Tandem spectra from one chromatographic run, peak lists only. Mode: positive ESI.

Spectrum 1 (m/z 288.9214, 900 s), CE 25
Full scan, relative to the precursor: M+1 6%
90.977,100
220.934,58

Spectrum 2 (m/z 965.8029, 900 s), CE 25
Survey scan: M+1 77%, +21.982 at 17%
86.097,5
184.073,100

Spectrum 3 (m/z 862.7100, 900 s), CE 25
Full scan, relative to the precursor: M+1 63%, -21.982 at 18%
184.073,4
185.077,1
862.708,100

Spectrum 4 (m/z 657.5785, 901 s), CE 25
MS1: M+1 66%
109.101,1
213.831,1
264.269,1
301.816,1
412.353,1
439.377,1
440.381,2
468.414,1
657.583,100

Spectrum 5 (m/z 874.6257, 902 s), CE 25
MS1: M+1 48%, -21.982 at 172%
86.097,1
167.980,6
184.073,34
185.077,7
185.990,2
186.077,2
327.226,1
413.336,2
441.237,5
506.260,6
527.346,2
575.503,1
592.370,2
689.642,2
831.583,3
874.623,100

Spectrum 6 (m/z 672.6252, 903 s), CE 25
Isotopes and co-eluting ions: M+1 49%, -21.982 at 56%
672.625,100

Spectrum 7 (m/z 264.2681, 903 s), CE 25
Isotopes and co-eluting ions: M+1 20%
82.065,1
264.268,100

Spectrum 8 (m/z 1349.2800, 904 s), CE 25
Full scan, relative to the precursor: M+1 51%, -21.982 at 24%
672.625,62
673.629,54
698.641,94
699.645,100

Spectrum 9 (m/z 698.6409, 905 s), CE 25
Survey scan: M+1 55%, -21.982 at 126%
698.641,100

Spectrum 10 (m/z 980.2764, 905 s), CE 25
91.058,16
149.044,10
167.055,30
184.073,6
221.083,13
225.042,27
239.094,60
281.051,10
285.009,13
295.103,7
299.061,100
344.975,8
355.069,60
359.028,67
415.036,22
418.994,6
429.087,40
503.107,13

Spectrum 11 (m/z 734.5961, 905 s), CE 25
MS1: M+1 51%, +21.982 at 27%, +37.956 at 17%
184.073,72
185.076,6
432.350,46
450.361,100
468.373,4
473.376,5
492.408,7
640.569,3
734.593,56

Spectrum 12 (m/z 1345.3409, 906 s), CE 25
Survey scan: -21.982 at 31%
184.073,3
252.268,6
264.268,100
282.279,13
602.620,4
614.620,15
632.633,83
1063.964,8
1327.212,5

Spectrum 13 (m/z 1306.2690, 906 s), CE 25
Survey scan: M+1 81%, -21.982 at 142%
656.632,56
672.625,100

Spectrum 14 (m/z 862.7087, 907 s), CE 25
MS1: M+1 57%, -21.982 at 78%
862.707,100

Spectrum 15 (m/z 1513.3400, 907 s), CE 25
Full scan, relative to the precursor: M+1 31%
862.709,81
863.712,100

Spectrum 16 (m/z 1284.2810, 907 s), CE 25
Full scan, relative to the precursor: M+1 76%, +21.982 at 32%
252.269,9
264.268,100
266.284,22
282.279,16
284.293,4
301.808,3
368.386,8
602.623,3
614.623,12
616.635,22
632.633,55
634.649,26

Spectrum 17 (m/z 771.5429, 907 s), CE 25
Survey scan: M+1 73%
106.026,16
120.042,9
184.073,59
185.076,6
200.969,7
206.958,10
224.969,17
238.948,8
242.979,16
373.343,14
414.370,8
447.316,12
487.302,6
508.305,31
515.303,18
533.312,15
551.323,100
771.538,96

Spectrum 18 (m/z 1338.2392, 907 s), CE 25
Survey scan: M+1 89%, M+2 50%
432.348,13
450.360,36
672.628,13
673.628,11
688.598,100
706.601,7
825.748,28
1056.949,8
1300.849,3

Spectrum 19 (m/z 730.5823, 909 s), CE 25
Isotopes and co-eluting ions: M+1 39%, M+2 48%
80.948,30
184.073,36
339.289,8
672.625,100

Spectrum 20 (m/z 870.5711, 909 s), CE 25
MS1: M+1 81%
86.097,4
184.073,100
475.307,3
500.337,15
543.293,7
672.625,42
738.573,4
756.576,15
778.558,6
824.564,4
842.565,5

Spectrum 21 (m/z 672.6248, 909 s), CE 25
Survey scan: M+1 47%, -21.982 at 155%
672.625,100

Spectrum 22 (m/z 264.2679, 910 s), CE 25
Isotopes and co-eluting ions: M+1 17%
82.066,1
264.268,100

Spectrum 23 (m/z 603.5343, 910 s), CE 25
81.070,4
83.086,3
95.086,5
109.101,4
252.268,100
253.271,72
603.530,13

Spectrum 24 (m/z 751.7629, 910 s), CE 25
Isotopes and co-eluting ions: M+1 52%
102.128,100
264.268,3

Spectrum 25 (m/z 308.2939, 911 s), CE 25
90.977,1
290.181,1
291.196,1
308.294,100

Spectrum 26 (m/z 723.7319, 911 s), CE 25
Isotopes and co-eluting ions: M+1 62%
146.982,31
252.267,7
264.268,100
282.279,22
283.283,7
495.265,3
577.515,10
599.499,20
602.620,4
614.619,8
625.509,6
632.633,36

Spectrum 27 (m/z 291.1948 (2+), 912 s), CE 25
81.070,6
90.977,8
93.070,4
107.086,4
109.102,4
119.086,5
121.101,5
131.086,3
133.101,3
135.117,6
145.101,3
149.096,3
149.132,3
222.938,3
245.190,3
255.174,5
273.184,29
291.195,100

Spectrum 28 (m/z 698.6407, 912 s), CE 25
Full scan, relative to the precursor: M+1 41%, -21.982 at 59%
698.640,100

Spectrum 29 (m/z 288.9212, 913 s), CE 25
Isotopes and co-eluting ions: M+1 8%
90.977,100
220.934,58

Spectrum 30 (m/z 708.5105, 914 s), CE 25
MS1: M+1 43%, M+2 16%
95.086,3
184.073,15
185.076,5
339.288,4
369.351,11
411.346,9
439.202,9
495.265,74
519.440,4
551.327,100
607.389,99
663.453,79
673.608,6

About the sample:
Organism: Homo sapiens
MS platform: ABI Sciex 6600 TripleTOF
Genotype: wild type
Strain: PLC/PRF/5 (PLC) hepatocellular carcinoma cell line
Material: Cultured cells
Run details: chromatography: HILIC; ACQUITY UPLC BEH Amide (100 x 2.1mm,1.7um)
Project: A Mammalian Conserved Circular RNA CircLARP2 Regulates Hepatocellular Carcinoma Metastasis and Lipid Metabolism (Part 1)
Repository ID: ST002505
